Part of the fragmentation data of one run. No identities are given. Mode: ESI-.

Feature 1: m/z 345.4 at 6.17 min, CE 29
[313.4, 100], [314.3, 23], [331.4, 28], [332.4, 7]

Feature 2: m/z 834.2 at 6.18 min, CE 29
[671.6, 29], [672.6, 7], [697.7, 81], [698.7, 20], [699.9, 13], [700.8, 34], [701.7, 16], [702.8, 6], [741.9, 13], [742.9, 34], [743.9, 18], [744.9, 5], [756.5, 100], [757.5, 24]

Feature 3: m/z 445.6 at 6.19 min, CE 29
[191.0, 12], [295.3, 5], [313.3, 100], [314.2, 21], [331.3, 18], [332.2, 5], [415.4, 39], [416.5, 13], [427.4, 14], [428.5, 5]

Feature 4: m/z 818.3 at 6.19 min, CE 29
[656.6, 3], [670.8, 11], [671.6, 34], [681.6, 3], [682.7, 4], [683.7, 2], [687.7, 3], [697.5, 98], [698.6, 21], [726.9, 3], [727.8, 13], [728.8, 6], [740.8, 6], [741.7, 14], [742.6, 11], [743.7, 3], [744.8, 3], [756.5, 100], [787.8, 3], [789.7, 3]

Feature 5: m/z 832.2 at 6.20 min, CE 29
[699.8, 100], [700.8, 49], [741.8, 87], [742.8, 52], [815.8, 2]

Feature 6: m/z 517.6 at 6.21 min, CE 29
[311.4, 2], [341.2, 4], [385.3, 72], [386.4, 22], [427.4, 100], [428.4, 32], [487.4, 4], [517.6, 6]

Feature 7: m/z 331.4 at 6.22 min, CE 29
[313.3, 100], [314.3, 23], [331.2, 26]

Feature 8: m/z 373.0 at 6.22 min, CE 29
[331.1, 6], [341.4, 100], [342.5, 7], [354.3, 3], [355.3, 10], [356.3, 6], [359.3, 29], [360.2, 3], [373.3, 7]

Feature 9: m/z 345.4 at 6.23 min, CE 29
[313.3, 100], [314.3, 22], [331.3, 27], [332.3, 7]

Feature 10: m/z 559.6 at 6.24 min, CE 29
[427.5, 100], [428.5, 32]

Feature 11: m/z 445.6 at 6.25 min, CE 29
[191.1, 12], [295.3, 6], [313.4, 100], [314.4, 20], [331.4, 19], [332.4, 5], [415.3, 41], [416.4, 12], [427.5, 14], [428.5, 5]

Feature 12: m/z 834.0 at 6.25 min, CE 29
[671.5, 26], [672.7, 7], [697.6, 73], [698.6, 27], [699.9, 29], [700.8, 76], [701.8, 34], [702.8, 9], [711.7, 4], [741.8, 22], [742.8, 84], [743.9, 34], [744.9, 8], [756.6, 100], [757.6, 28], [770.6, 3]

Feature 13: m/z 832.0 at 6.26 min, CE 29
[670.6, 4], [699.6, 100], [700.7, 51], [709.6, 7], [710.6, 2], [741.9, 75], [742.8, 44], [756.7, 3], [768.5, 8], [770.6, 2]

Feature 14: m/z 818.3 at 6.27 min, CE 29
[671.0, 9], [671.7, 29], [697.6, 100], [698.6, 17], [741.4, 14], [742.5, 3], [756.6, 99]

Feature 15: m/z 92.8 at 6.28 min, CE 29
[91.7, 11], [92.7, 100]

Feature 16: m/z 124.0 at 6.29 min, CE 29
[59.9, 6], [61.2, 6], [61.8, 83], [79.7, 68], [90.7, 23], [91.7, 14], [96.0, 2], [97.0, 4], [103.9, 8], [105.0, 14], [123.8, 100]

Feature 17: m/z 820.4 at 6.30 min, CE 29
[671.6, 44], [672.6, 19], [673.7, 3], [697.6, 100], [698.6, 65], [699.6, 19], [741.6, 14], [742.8, 9], [756.6, 97], [757.6, 59], [758.7, 10]

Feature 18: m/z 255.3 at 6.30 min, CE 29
[109.1, 2], [137.9, 1], [149.0, 2], [157.0, 2], [165.7, 2], [171.1, 3], [179.0, 2], [182.0, 1], [183.2, 3], [184.0, 2], [185.9, 1], [192.5, 1], [193.2, 6], [195.2, 1], [196.1, 1], [197.2, 4], [209.5, 2], [211.1, 10], [212.1, 4], [221.8, 3], [223.0, 5], [225.0, 4], [234.4, 3], [236.2, 11], [237.3, 42], [238.3, 4], [239.1, 2], [255.2, 100]

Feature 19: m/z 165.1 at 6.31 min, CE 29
[60.8, 13], [73.6, 19], [74.8, 28], [75.8, 6], [83.9, 12], [84.9, 8], [86.8, 28], [87.9, 7], [91.9, 11], [92.9, 62], [99.8, 21], [100.8, 48], [101.8, 20], [102.9, 14], [118.2, 11], [119.5, 12], [120.9, 100], [121.8, 11], [131.9, 14], [133.0, 99], [133.9, 33], [134.9, 7], [135.9, 34], [136.9, 94], [146.9, 88], [148.7, 57], [149.9, 11], [165.0, 31]

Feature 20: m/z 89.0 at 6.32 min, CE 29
[88.0, 21], [88.9, 100]

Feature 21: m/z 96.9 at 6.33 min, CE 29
[52.6, 2], [96.7, 100]

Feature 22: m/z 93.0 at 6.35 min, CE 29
[74.0, 1], [92.8, 100]

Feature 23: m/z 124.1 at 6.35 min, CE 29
[59.8, 6], [60.7, 3], [61.7, 100], [77.9, 3], [79.1, 30], [79.8, 64], [90.6, 6], [91.9, 8], [92.7, 6], [103.9, 12], [104.9, 39], [106.0, 7], [123.9, 78]

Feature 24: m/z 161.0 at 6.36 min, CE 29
[58.7, 17], [70.8, 7], [72.7, 34], [74.8, 4], [81.0, 3], [82.8, 10], [84.9, 15], [86.9, 8], [88.9, 25], [96.7, 31], [98.8, 8], [100.9, 38], [102.8, 4], [112.9, 20], [114.7, 16], [115.9, 19], [116.7, 100], [118.1, 5], [120.9, 7], [129.0, 8], [130.0, 20], [130.9, 81], [132.1, 17], [133.0, 54], [133.9, 5], [141.8, 7], [142.9, 24], [161.0, 33]

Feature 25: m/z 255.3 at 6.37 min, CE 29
[111.0, 2], [120.8, 2], [129.1, 1], [141.1, 1], [159.0, 2], [171.1, 2], [178.9, 3], [190.0, 2], [191.3, 2], [193.0, 7], [195.3, 4], [209.0, 3], [211.0, 24], [213.1, 2], [220.2, 2], [225.2, 5], [225.9, 3], [227.0, 4], [228.4, 2], [229.1, 2], [231.9, 2], [234.5, 3], [236.0, 17], [237.2, 51], [238.1, 5], [240.6, 3], [242.8, 2], [255.2, 100]

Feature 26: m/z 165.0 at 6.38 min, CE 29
[59.8, 7], [73.8, 21], [74.9, 17], [83.8, 6], [86.8, 16], [91.8, 14], [92.8, 45], [99.9, 22], [100.8, 36], [101.9, 19], [102.9, 11], [114.9, 7], [118.0, 11], [119.0, 9], [120.1, 12], [120.9, 45], [131.8, 19], [132.8, 84], [133.9, 8], [135.2, 8], [135.8, 25], [136.9, 100], [145.7, 8], [146.9, 56], [148.3, 18], [149.0, 44], [149.9, 7], [164.9, 30]

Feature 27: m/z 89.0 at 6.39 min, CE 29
[70.9, 1], [74.9, 1], [88.8, 100]

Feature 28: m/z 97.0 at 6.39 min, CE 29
[52.6, 3], [96.8, 100]

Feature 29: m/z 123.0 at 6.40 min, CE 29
[58.8, 3], [59.8, 4], [60.9, 1], [61.8, 1], [77.8, 4], [79.0, 1], [79.9, 1], [84.9, 1], [90.8, 4], [91.8, 1], [93.9, 1], [102.0, 1], [103.9, 4], [105.0, 3], [105.9, 1], [107.8, 1], [122.8, 100]

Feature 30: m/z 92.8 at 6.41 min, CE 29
[72.8, 1], [73.9, 1], [92.8, 100]

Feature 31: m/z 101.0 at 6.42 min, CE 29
[56.7, 2], [72.8, 1], [81.9, 2], [82.9, 1], [100.8, 100]

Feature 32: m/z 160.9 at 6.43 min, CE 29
[58.8, 29], [70.7, 8], [72.8, 26], [80.9, 5], [82.8, 16], [84.9, 14], [88.8, 25], [96.8, 34], [98.9, 17], [100.8, 38], [102.9, 3], [112.8, 24], [114.8, 12], [116.2, 16], [116.8, 100], [117.8, 7], [120.8, 4], [129.0, 8], [129.9, 24], [131.0, 100], [132.3, 25], [133.0, 48], [134.0, 8], [141.0, 5], [141.8, 6], [142.8, 26], [143.9, 5], [161.0, 41]

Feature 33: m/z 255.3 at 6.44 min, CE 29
[89.0, 2], [118.8, 4], [138.0, 2], [152.9, 3], [169.1, 3], [178.9, 5], [193.0, 5], [194.3, 2], [196.8, 3], [211.0, 25], [211.9, 5], [213.1, 4], [223.1, 6], [224.1, 4], [224.9, 9], [226.2, 3], [227.1, 8], [227.8, 2], [228.8, 6], [230.3, 4], [231.0, 2], [234.3, 3], [235.9, 24], [237.2, 32], [238.2, 12], [239.0, 6], [241.0, 5], [255.2, 100]

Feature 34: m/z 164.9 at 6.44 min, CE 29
[60.7, 10], [71.8, 7], [73.8, 23], [74.7, 25], [75.9, 11], [83.8, 8], [86.0, 6], [86.9, 14], [91.8, 8], [92.8, 46], [100.0, 9], [100.8, 40], [101.9, 33], [102.9, 18], [114.8, 7], [117.7, 11], [118.9, 6], [119.8, 15], [120.9, 54], [131.8, 19], [132.9, 69], [133.8, 11], [135.8, 27], [136.9, 100], [146.1, 10], [146.9, 66], [148.9, 59], [165.0, 43]

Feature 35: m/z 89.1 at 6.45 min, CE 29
[59.9, 1], [71.0, 1], [88.8, 100]

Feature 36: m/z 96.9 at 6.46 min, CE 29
[52.7, 3], [96.7, 100]

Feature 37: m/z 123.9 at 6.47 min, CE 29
[60.0, 3], [61.8, 100], [79.2, 15], [79.8, 46], [91.0, 3], [91.8, 10], [92.7, 5], [103.9, 9], [104.9, 32], [105.9, 6], [123.9, 36]

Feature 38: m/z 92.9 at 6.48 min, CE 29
[74.0, 1], [92.8, 100]

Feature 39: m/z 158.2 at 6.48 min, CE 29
[97.0, 1], [111.9, 1], [112.9, 3], [114.9, 1], [128.9, 1], [131.1, 1], [138.9, 2], [140.0, 1], [140.9, 1], [158.1, 100]

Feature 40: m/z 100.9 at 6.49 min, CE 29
[72.9, 1], [81.8, 3], [100.8, 100]

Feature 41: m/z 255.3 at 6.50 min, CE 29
[76.5, 2], [141.0, 5], [172.9, 4], [176.0, 6], [182.0, 3], [193.1, 2], [194.9, 10], [209.2, 3], [210.0, 6], [211.1, 16], [213.1, 2], [215.0, 3], [221.9, 4], [223.0, 7], [225.0, 6], [227.3, 4], [228.1, 3], [228.9, 4], [236.4, 44], [237.2, 39], [238.5, 12], [239.3, 4], [241.0, 19], [241.9, 9], [242.9, 6], [248.9, 2], [251.9, 4], [255.2, 100]

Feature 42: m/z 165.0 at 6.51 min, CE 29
[60.8, 17], [72.8, 10], [73.8, 30], [74.7, 21], [75.9, 10], [84.0, 10], [85.0, 8], [86.8, 21], [90.9, 8], [92.8, 48], [99.8, 26], [100.8, 38], [101.9, 76], [102.9, 27], [118.2, 9], [119.0, 11], [119.9, 15], [121.0, 58], [131.6, 18], [132.9, 83], [133.8, 28], [134.8, 7], [135.8, 36], [136.8, 100], [146.0, 9], [147.0, 50], [148.8, 77], [165.0, 69]

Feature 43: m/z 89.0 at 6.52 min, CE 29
[70.9, 1], [88.8, 100]

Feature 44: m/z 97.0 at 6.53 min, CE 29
[52.7, 2], [96.7, 100]

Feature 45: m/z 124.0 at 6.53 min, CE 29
[59.7, 4], [61.8, 100], [78.4, 5], [79.5, 85], [90.6, 3], [91.9, 11], [92.8, 7], [103.7, 19], [104.8, 28], [105.9, 7], [123.8, 47]

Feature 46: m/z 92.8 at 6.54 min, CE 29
[73.9, 1], [74.9, 1], [92.7, 100]

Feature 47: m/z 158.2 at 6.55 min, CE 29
[96.9, 1], [111.8, 1], [112.8, 2], [114.0, 1], [126.9, 1], [128.9, 1], [139.0, 2], [139.9, 1], [140.9, 1], [158.1, 100]

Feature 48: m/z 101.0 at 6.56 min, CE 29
[72.8, 1], [81.7, 2], [82.9, 1], [100.8, 100]

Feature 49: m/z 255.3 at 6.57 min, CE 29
[129.9, 5], [140.9, 2], [150.1, 3], [153.0, 2], [160.1, 3], [160.9, 2], [166.1, 3], [172.1, 3], [187.1, 2], [191.8, 3], [193.1, 6], [194.2, 6], [207.2, 6], [209.8, 8], [211.1, 19], [213.1, 4], [222.0, 12], [224.9, 32], [228.0, 5], [231.0, 6], [234.2, 4], [237.2, 56], [237.9, 15], [240.6, 18], [241.8, 18], [247.0, 4], [249.1, 11], [255.4, 100]

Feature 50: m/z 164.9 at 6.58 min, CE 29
[60.8, 15], [73.8, 14], [74.8, 15], [75.7, 10], [83.8, 12], [86.9, 21], [92.7, 28], [99.9, 15], [100.8, 37], [101.8, 82], [103.0, 25], [114.8, 12], [117.9, 10], [118.9, 17], [119.7, 16], [120.8, 60], [121.9, 9], [131.9, 16], [133.0, 57], [133.9, 14], [135.3, 9], [136.1, 33], [136.9, 100], [146.9, 56], [147.8, 8], [148.8, 79], [150.0, 14], [164.9, 33]

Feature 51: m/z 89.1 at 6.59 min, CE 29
[88.7, 100]

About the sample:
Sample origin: Nicotiana tabacum
This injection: strain: White Burley; method: LC-MS negative ion mode, Thermo LTQ; material: leaf
Title: M-CMV infected Nicotiana tabacum
